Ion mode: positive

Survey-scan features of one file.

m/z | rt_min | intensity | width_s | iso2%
141.959 | 0.51 | 1.4e2 | 32 | -
146.165 | 0.68 | 8.1e1 | 4 | -
444.828 | 0.70 | 7.5e1 | 3 | -
109.998 | 0.71 | 8.0e2 | 2 | -
223.988 | 0.71 | 5.4e2 | 4 | -
182.961 | 0.71 | 5.2e2 | 4 | -
640.882 | 0.71 | 3.2e2 | 4 | -
111.010 | 0.71 | 3.1e2 | 5 | -
638.886 | 0.71 | 3.0e2 | 4 | -
382.929 | 0.71 | 2.6e2 | 3 | -
639.885 | 0.71 | 2.5e2 | 3 | -
641.879 | 0.71 | 2.2e2 | 4 | -
213.916 | 0.71 | 2.0e2 | 4 | -
225.989 | 0.71 | 2.0e2 | 4 | -
183.964 | 0.71 | 1.7e2 | 4 | -
254.944 | 0.71 | 1.6e2 | 4 | -
214.918 | 0.71 | 1.5e2 | 4 | -
670.835 | 0.71 | 1.3e2 | 3 | -
414.887 | 0.71 | 1.3e2 | 4 | -
410.923 | 0.71 | 1.1e2 | 4 | -
412.923 | 0.71 | 8.8e1 | 3 | -
524.900 | 0.71 | 8.0e1 | 3 | -
200.972 | 0.72 | 3.7e2 | 4 | -
112.006 | 0.72 | 3.2e2 | 5 | -
224.992 | 0.72 | 2.1e2 | 4 | -
114.988 | 0.72 | 1.9e2 | 5 | -
140.962 | 0.72 | 1.8e2 | 4 | -
384.929 | 0.72 | 1.7e2 | 3 | -
268.950 | 0.72 | 1.7e2 | 4 | -
642.876 | 0.72 | 1.5e2 | 4 | -
383.933 | 0.72 | 1.5e2 | 3 | -
671.844 | 0.72 | 1.5e2 | 3 | -
202.972 | 0.72 | 1.4e2 | 4 | -
151.036 | 0.72 | 1.3e2 | 5 | -
201.974 | 0.72 | 1.3e2 | 4 | -
255.942 | 0.72 | 1.2e2 | 3 | -
672.836 | 0.72 | 9.6e1 | 3 | -
184.963 | 0.73 | 1.7e2 | 3 | -
231.924 | 0.73 | 9.8e1 | 5 | -
526.900 | 0.73 | 7.7e1 | 4 | -
351.821 | 0.76 | 1.4e2 | 2 | -
542.728 | 0.78 | 1.3e3 | 3 | 54
460.767 | 0.78 | 4.9e2 | 3 | -
794.618 | 0.78 | 1.9e2 | 2 | -
526.757 | 0.78 | 1.8e2 | 4 | -
878.575 | 0.78 | 1.8e2 | 3 | -
546.729 | 0.78 | 1.8e2 | 3 | -
880.571 | 0.78 | 1.5e2 | 3 | -
442.798 | 0.78 | 1.5e2 | 3 | -
1132.460 | 0.78 | 1.3e2 | 3 | -
1300.391 | 0.78 | 9.1e1 | 3 | -
528.758 | 0.78 | 8.6e1 | 2 | -
458.768 | 0.79 | 1.0e3 | 3 | -
716.615 | 0.79 | 4.2e2 | 2 | -
718.607 | 0.79 | 2.9e2 | 2 | -
800.574 | 0.79 | 2.7e2 | 2 | -
626.692 | 0.79 | 2.1e2 | 3 | -
712.655 | 0.79 | 1.4e2 | 2 | -
1046.491 | 0.79 | 1.3e2 | 2 | -
274.873 | 0.79 | 1.2e2 | 3 | -
1130.443 | 0.79 | 1.1e2 | 2 | -
1140.419 | 0.79 | 9.1e1 | 2 | -
290.842 | 0.79 | 2.5e3 | 2 | -
206.878 | 0.79 | 1.5e3 | 2 | -
122.921 | 0.79 | 9.8e2 | 3 | -
292.846 | 0.79 | 8.3e2 | 3 | -
208.885 | 0.79 | 5.6e2 | 3 | -
548.693 | 0.79 | 2.7e2 | 2 | -
124.924 | 0.79 | 2.5e2 | 3 | -
208.970 | 0.81 | 1.3e3 | 2 | -
112.896 | 0.81 | 3.2e2 | 2 | -
210.973 | 0.81 | 2.0e2 | 3 | -
114.894 | 0.81 | 1.3e2 | 2 | -
175.116 | 0.82 | 2.3e2 | 3 | -
171.016 | 0.83 | 4.7e2 | 2 | -
185.033 | 0.83 | 4.6e2 | 2 | -
105.112 | 0.83 | 9.4e1 | 2 | -
133.060 | 0.84 | 1.8e2 | 4 | -
348.782 | 0.84 | 1.1e2 | 3 | -
446.759 | 0.84 | 1.1e2 | 2 | -
130.045 | 0.85 | 5.4e2 | 4 | -
149.064 | 0.85 | 7.5e1 | 4 | -
147.075 | 0.86 | 4.2e2 | 4 | -
102.054 | 0.86 | 1.6e2 | 3 | -
219.027 | 0.88 | 1.1e2 | 4 | -
455.116 | 0.90 | 5.0e2 | 3 | -
293.061 | 0.91 | 9.7e2 | 2 | -
138.055 | 0.91 | 2.0e2 | 3 | -
116.067 | 0.92 | 4.1e2 | 3 | -
490.179 | 0.93 | 3.7e2 | 5 | -
544.132 | 0.93 | 2.1e2 | 5 | -
489.192 | 0.93 | 1.8e2 | 4 | -
503.208 | 0.93 | 8.8e1 | 5 | -
543.129 | 0.94 | 1.3e3 | 4 | 9
325.111 | 0.94 | 7.2e2 | 3 | -
383.079 | 0.94 | 6.6e2 | 7 | -
335.063 | 0.94 | 4.4e2 | 2 | -
705.182 | 0.94 | 3.6e2 | 2 | -
289.091 | 0.94 | 1.3e2 | 3 | -
161.093 | 0.94 | 8.3e1 | 4 | -
127.037 | 0.95 | 4.1e2 | 3 | -
276.119 | 0.95 | 3.3e2 | 3 | -
343.124 | 0.95 | 2.7e2 | 3 | -
145.049 | 0.95 | 2.6e2 | 3 | -
163.060 | 0.95 | 1.5e2 | 3 | -
867.254 | 0.95 | 1.2e2 | 3 | -
306.133 | 0.95 | 1.1e2 | 2 | -
109.028 | 0.95 | 8.0e1 | 2 | -
348.070 | 0.96 | 4.6e2 | 2 | -
514.129 | 0.96 | 9.1e1 | 4 | -
712.195 | 0.96 | 8.8e1 | 2 | -
381.059 | 0.96 | 3.1e3 | 6 | -
382.080 | 0.96 | 8.2e2 | 6 | -
723.197 | 0.96 | 4.2e2 | 4 | -
365.106 | 0.96 | 2.0e2 | 7 | -
1065.308 | 0.96 | 1.8e2 | 4 | -
738.153 | 0.96 | 1.7e2 | 6 | -
476.167 | 0.96 | 1.5e2 | 7 | -
475.178 | 0.96 | 1.2e2 | 5 | -
576.094 | 0.96 | 9.0e1 | 6 | -
859.116 | 0.99 | 1.1e2 | 4 | -
517.005 | 1.00 | 1.2e2 | 6 | -
118.086 | 1.01 | 1.1e2 | 4 | -
460.206 | 1.02 | 1.1e2 | 5 | -
396.039 | 1.04 | 8.5e1 | 7 | -
382.086 | 1.14 | 8.6e1 | 7 | -
276.117 | 1.18 | 7.5e1 | 5 | -
152.056 | 1.27 | 8.4e1 | 3 | -
118.086 | 1.29 | 1.7e2 | 3 | -
484.115 | 1.30 | 1.4e2 | 2 | -
146.091 | 1.31 | 1.2e2 | 3 | -
348.071 | 1.32 | 5.4e2 | 3 | -
277.028 | 1.32 | 7.8e1 | 7 | -
133.032 | 1.41 | 1.1e2 | 6 | -
150.056 | 1.42 | 2.1e2 | 5 | -
461.972 | 1.47 | 1.0e2 | 3 | -
125.024 | 1.48 | 8.6e1 | 8 | -
169.011 | 1.49 | 3.1e2 | 7 | -
462.979 | 1.49 | 1.3e2 | 6 | -
113.023 | 1.49 | 1.1e2 | 7 | -
405.987 | 1.50 | 9.5e1 | 5 | -
141.018 | 1.50 | 8.9e1 | 6 | -
449.974 | 1.51 | 1.4e2 | 5 | -
222.062 | 1.51 | 1.3e2 | 6 | -
143.034 | 1.51 | 9.8e1 | 6 | -
125.021 | 1.51 | 8.9e1 | 7 | -
438.979 | 1.53 | 1.4e2 | 3 | -
129.017 | 1.54 | 2.1e2 | 6 | -
440.984 | 1.54 | 7.3e1 | 6 | -
437.980 | 1.55 | 2.7e2 | 6 | -
393.984 | 1.55 | 2.3e2 | 6 | -
139.002 | 1.56 | 2.0e2 | 6 | -
438.984 | 1.56 | 1.6e2 | 2 | -
155.036 | 1.57 | 7.7e1 | 7 | -
337.089 | 1.67 | 2.7e2 | 8 | -
696.086 | 1.78 | 8.4e1 | 4 | -
322.081 | 1.79 | 7.1e2 | 4 | -
643.168 | 1.79 | 6.5e2 | 3 | 13
130.049 | 1.79 | 1.9e2 | 4 | -
514.127 | 1.79 | 1.7e2 | 3 | -
696.077 | 1.79 | 9.0e1 | 3 | -
330.058 | 1.80 | 1.9e2 | 4 | -
330.064 | 1.81 | 1.4e2 | 4 | -
113.034 | 1.84 | 2.8e2 | 3 | -
245.076 | 1.84 | 8.2e1 | 2 | -
182.076 | 1.87 | 6.8e2 | 3 | -
307.078 | 1.87 | 4.7e2 | 4 | -
165.052 | 1.87 | 4.5e2 | 3 | -
613.157 | 1.87 | 3.4e2 | 3 | -
136.075 | 1.87 | 2.5e2 | 3 | -
484.110 | 1.87 | 1.2e2 | 6 | -
380.040 | 1.87 | 1.0e2 | 4 | -
123.044 | 1.87 | 9.0e1 | 3 | -
484.120 | 1.88 | 1.1e2 | 5 | -
308.081 | 1.88 | 1.0e2 | 4 | -
183.086 | 1.88 | 9.7e1 | 4 | -
147.045 | 1.88 | 9.5e1 | 2 | -
355.075 | 1.88 | 8.1e1 | 2 | -
101.022 | 1.89 | 1.8e2 | 4 | -
407.998 | 1.89 | 1.6e2 | 2 | -
346.057 | 1.89 | 1.5e2 | 3 | -
289.975 | 1.89 | 1.2e2 | 3 | -
348.068 | 1.95 | 4.0e2 | 4 | -
269.110 | 1.98 | 5.4e2 | 3 | -
136.059 | 1.98 | 5.2e2 | 2 | -
132.096 | 2.05 | 5.3e2 | 2 | -
334.161 | 2.12 | 1.9e2 | 3 | -
568.144 | 2.21 | 8.3e1 | 5 | -
160.075 | 2.26 | 7.4e1 | 3 | -
374.111 | 2.37 | 1.3e2 | 3 | -
158.960 | 2.49 | 8.8e1 | 5 | -
166.079 | 2.55 | 7.1e2 | 2 | -
167.092 | 2.55 | 1.3e2 | 3 | -
121.086 | 2.55 | 8.8e1 | 3 | -
368.097 | 2.61 | 7.7e1 | 2 | -
441.151 | 2.70 | 1.0e2 | 2 | -
220.117 | 2.71 | 3.2e2 | 3 | -
235.144 | 2.89 | 1.5e2 | 3 | -
298.097 | 3.04 | 1.1e2 | 3 | -
235.142 | 3.10 | 4.1e2 | 3 | -
189.075 | 3.20 | 1.2e2 | 3 | -
205.096 | 3.20 | 3.0e2 | 4 | -
406.135 | 3.22 | 9.4e1 | 3 | -
483.046 | 3.22 | 8.0e1 | 3 | -
249.078 | 3.23 | 7.5e1 | 3 | -
177.054 | 3.27 | 1.5e2 | 3 | -
231.170 | 3.35 | 1.5e2 | 3 | -
177.050 | 3.37 | 6.4e2 | 3 | -
178.060 | 3.37 | 1.1e2 | 4 | -
386.084 | 3.37 | 9.8e1 | 4 | -
409.076 | 3.37 | 9.4e1 | 4 | -
449.159 | 3.44 | 1.0e2 | 3 | -
444.209 | 3.44 | 8.5e1 | 4 | -
158.962 | 3.49 | 1.1e2 | 69 | -
177.055 | 3.55 | 2.9e2 | 3 | -
347.131 | 3.55 | 9.1e1 | 4 | -
177.052 | 3.56 | 2.4e2 | 5 | -
581.143 | 3.60 | 3.8e3 | 2 | -
580.145 | 3.60 | 8.4e1 | 3 | -
655.187 | 3.70 | 1.3e2 | 2 | -
581.148 | 3.72 | 5.0e2 | 5 | -
582.150 | 3.80 | 2.2e3 | 6 | 6
580.138 | 3.80 | 1.8e2 | 3 | -
563.139 | 3.80 | 1.4e2 | 5 | -
603.133 | 3.80 | 1.1e2 | 5 | -
1214.202 | 3.80 | 9.8e1 | 4 | 38
608.107 | 3.80 | 8.8e1 | 6 | -
1162.297 | 3.80 | 8.5e1 | 2 | -
580.143 | 3.81 | 2.1e2 | 7 | -
613.141 | 3.81 | 1.7e2 | 7 | -
579.132 | 3.81 | 1.1e2 | 6 | -
680.071 | 3.82 | 7.5e1 | 5 | -
634.058 | 3.85 | 7.8e1 | 7 | -
563.146 | 3.86 | 9.8e1 | 3 | -
245.186 | 3.86 | 1.2e2 | 3 | -
565.145 | 3.90 | 4.5e3 | 5 | -
458.223 | 3.91 | 1.5e2 | 4 | -
463.179 | 3.91 | 1.5e2 | 3 | -
611.155 | 3.92 | 2.5e3 | 3 | 8
209.154 | 3.92 | 1.5e2 | 3 | -
565.151 | 3.98 | 1.2e3 | 3 | -
595.163 | 4.00 | 3.4e2 | 3 | -
619.071 | 4.05 | 7.6e1 | 6 | -
565.120 | 4.06 | 6.5e3 | 3 | -
1129.303 | 4.06 | 2.5e2 | 3 | -
245.186 | 4.06 | 1.0e2 | 4 | -
566.154 | 4.07 | 3.5e3 | 5 | -
1182.218 | 4.07 | 1.7e2 | 5 | 42
1693.451 | 4.07 | 1.5e2 | 4 | 47
547.141 | 4.08 | 3.1e2 | 4 | -
587.135 | 4.08 | 1.3e2 | 10 | -
339.072 | 4.08 | 1.4e2 | 3 | -
665.078 | 4.08 | 7.9e1 | 6 | -
587.141 | 4.09 | 1.2e2 | 5 | -
664.069 | 4.09 | 9.2e1 | 6 | -
449.094 | 4.12 | 3.1e3 | 4 | -
450.108 | 4.12 | 8.7e2 | 4 | -
448.099 | 4.13 | 1.6e2 | 2 | -
492.113 | 4.14 | 9.8e1 | 4 | -
565.135 | 4.16 | 5.6e3 | 4 | -
547.145 | 4.16 | 2.3e2 | 4 | -
318.182 | 4.16 | 1.4e2 | 3 | -
568.163 | 4.16 | 1.1e2 | 4 | -
1129.308 | 4.16 | 9.6e1 | 3 | -
618.070 | 4.16 | 9.5e1 | 6 | -
592.106 | 4.16 | 7.3e1 | 4 | -
625.176 | 4.17 | 7.4e1 | 3 | -
463.118 | 4.24 | 1.8e3 | 3 | 6
445.111 | 4.24 | 1.6e2 | 3 | -
462.122 | 4.24 | 7.7e1 | 2 | -
236.182 | 4.25 | 4.2e2 | 5 | -
433.116 | 4.28 | 4.1e2 | 3 | -
1242.235 | 4.28 | 1.5e2 | 3 | -
596.168 | 4.29 | 3.4e3 | 4 | 5
648.077 | 4.29 | 2.7e2 | 3 | -
649.081 | 4.29 | 1.9e2 | 4 | 30
617.147 | 4.29 | 1.5e2 | 4 | -
1244.265 | 4.29 | 7.5e1 | 3 | -
481.227 | 4.34 | 9.3e1 | 3 | -
579.165 | 4.36 | 2.3e2 | 3 | -
565.151 | 4.38 | 2.1e2 | 8 | -
426.023 | 4.38 | 7.4e1 | 2 | -
757.195 | 4.39 | 9.0e2 | 3 | -
179.069 | 4.39 | 2.5e2 | 3 | -
565.157 | 4.39 | 2.4e2 | 7 | -
197.080 | 4.39 | 1.7e2 | 4 | -
395.095 | 4.39 | 1.2e2 | 3 | -
105.034 | 4.39 | 1.0e2 | 3 | -
655.185 | 4.41 | 1.4e2 | 3 | -
787.206 | 4.41 | 8.6e2 | 3 | -
678.090 | 4.41 | 1.7e2 | 3 | -
625.163 | 4.42 | 5.8e3 | 3 | -
626.177 | 4.42 | 1.9e3 | 3 | -
463.123 | 4.42 | 1.2e2 | 4 | -
482.240 | 4.42 | 1.2e2 | 4 | -
647.154 | 4.42 | 9.5e1 | 4 | -
536.150 | 4.44 | 2.8e2 | 3 | -
480.222 | 4.46 | 2.2e2 | 4 | -
482.237 | 4.49 | 8.8e1 | 4 | -
332.199 | 4.52 | 1.5e2 | 3 | -
433.107 | 4.56 | 1.6e3 | 3 | -
434.115 | 4.56 | 4.5e2 | 3 | -
346.211 | 4.57 | 2.0e2 | 3 | -
609.192 | 4.58 | 1.8e2 | 3 | -
579.169 | 4.58 | 8.8e1 | 8 | -
347.170 | 4.63 | 1.6e2 | 3 | -
503.192 | 4.65 | 1.9e2 | 3 | -
469.109 | 4.69 | 1.3e2 | 5 | -
447.112 | 4.69 | 3.2e3 | 2 | -
429.116 | 4.69 | 6.1e2 | 3 | 6
915.233 | 4.69 | 1.9e2 | 3 | -
946.155 | 4.69 | 1.0e2 | 3 | -
546.047 | 4.69 | 7.8e1 | 4 | -
448.129 | 4.70 | 1.1e3 | 4 | -
463.118 | 4.71 | 1.8e3 | 4 | 6
639.187 | 4.73 | 1.1e2 | 2 | -
669.164 | 4.74 | 3.9e2 | 4 | 9
113.965 | 4.82 | 7.5e1 | 66 | -
477.129 | 4.85 | 3.0e3 | 3 | -
801.222 | 4.85 | 1.6e3 | 3 | 13
478.138 | 4.85 | 8.3e2 | 4 | -
459.128 | 4.85 | 2.5e2 | 4 | -
1293.361 | 4.85 | 1.2e2 | 3 | 37
741.201 | 4.85 | 1.9e3 | 4 | 11
969.265 | 4.85 | 3.4e2 | 3 | -
331.063 | 4.86 | 3.0e3 | 2 | -
494.130 | 4.86 | 1.5e3 | 4 | -
1233.331 | 4.86 | 1.3e2 | 4 | -
330.074 | 4.86 | 9.6e1 | 4 | -
991.243 | 4.86 | 8.1e1 | 3 | -
493.118 | 4.87 | 4.3e3 | 3 | -
332.081 | 4.87 | 1.0e3 | 5 | -
495.142 | 4.87 | 3.7e2 | 5 | -
985.259 | 4.87 | 1.4e2 | 3 | -
771.211 | 4.88 | 4.9e3 | 4 | 10
1263.337 | 4.88 | 3.3e2 | 3 | 24
360.230 | 4.90 | 2.0e2 | 3 | -
301.069 | 4.92 | 4.6e2 | 3 | -
655.191 | 4.92 | 9.7e1 | 4 | -
463.121 | 4.93 | 3.0e2 | 3 | -
302.076 | 4.93 | 8.0e1 | 4 | -
360.227 | 5.01 | 8.0e1 | 3 | -
639.187 | 5.04 | 4.0e2 | 3 | -
609.181 | 5.07 | 1.9e2 | 4 | -
130.967 | 5.07 | 7.6e1 | 78 | -
577.155 | 5.10 | 3.4e2 | 5 | -
509.127 | 5.10 | 9.3e1 | 3 | -
347.081 | 5.10 | 8.8e1 | 4 | -
447.183 | 5.11 | 2.4e2 | 3 | -
442.228 | 5.11 | 1.3e2 | 3 | -
307.102 | 5.11 | 1.1e2 | 3 | -
741.201 | 5.12 | 4.0e2 | 4 | 12
771.209 | 5.16 | 2.8e2 | 3 | -
503.189 | 5.20 | 9.6e1 | 2 | -
875.222 | 5.24 | 1.7e2 | 4 | -
741.201 | 5.24 | 9.9e1 | 4 | -
493.127 | 5.29 | 2.2e3 | 4 | -
985.271 | 5.30 | 1.4e2 | 3 | -
463.125 | 5.33 | 3.2e2 | 4 | -
653.168 | 5.37 | 7.6e1 | 3 | -
493.132 | 5.51 | 1.7e2 | 4 | -
689.207 | 5.54 | 2.1e2 | 4 | 11
128.952 | 5.66 | 7.4e1 | 27 | -
690.213 | 5.72 | 7.2e1 | 4 | -
579.129 | 5.73 | 2.4e3 | 4 | 8
578.127 | 5.73 | 7.5e1 | 4 | -
549.122 | 5.77 | 5.5e2 | 4 | 8
550.124 | 5.78 | 1.6e2 | 4 | -
130.967 | 5.79 | 8.5e1 | 28 | -
805.211 | 5.82 | 8.2e1 | 5 | -
745.196 | 5.83 | 1.5e2 | 4 | -
805.223 | 5.84 | 9.3e1 | 4 | -
727.189 | 5.89 | 8.1e1 | 4 | -
775.205 | 5.89 | 9.8e2 | 4 | 13
805.219 | 5.98 | 1.1e2 | 5 | -
745.197 | 5.99 | 1.8e2 | 4 | -
775.205 | 6.05 | 8.2e2 | 5 | 12
727.195 | 6.05 | 9.5e1 | 4 | -
776.206 | 6.07 | 3.0e2 | 5 | 13
130.967 | 6.09 | 8.6e1 | 17 | -
128.952 | 6.44 | 7.5e1 | 37 | -
130.966 | 6.73 | 9.0e1 | 96 | -
128.952 | 6.83 | 7.5e1 | 22 | -
331.083 | 7.10 | 9.0e1 | 4 | -
158.961 | 7.13 | 1.8e2 | 162 | -
351.215 | 7.15 | 1.6e2 | 5 | -
293.209 | 7.15 | 1.4e2 | 6 | -
275.201 | 7.15 | 2.7e2 | 5 | 2
293.212 | 7.15 | 1.6e2 | 6 | -
364.134 | 7.15 | 1.1e2 | 6 | -
195.137 | 7.17 | 7.3e1 | 6 | -
128.953 | 7.21 | 8.2e1 | 26 | -
186.959 | 7.48 | 7.3e1 | 14 | -
128.953 | 7.51 | 7.8e1 | 7 | -
277.218 | 7.57 | 9.9e1 | 7 | -
295.225 | 7.58 | 1.6e2 | 7 | -
353.229 | 7.58 | 1.6e2 | 7 | -
195.136 | 7.59 | 1.1e2 | 7 | -
295.230 | 7.59 | 1.4e2 | 7 | -
227.124 | 7.69 | 2.4e2 | 5 | -
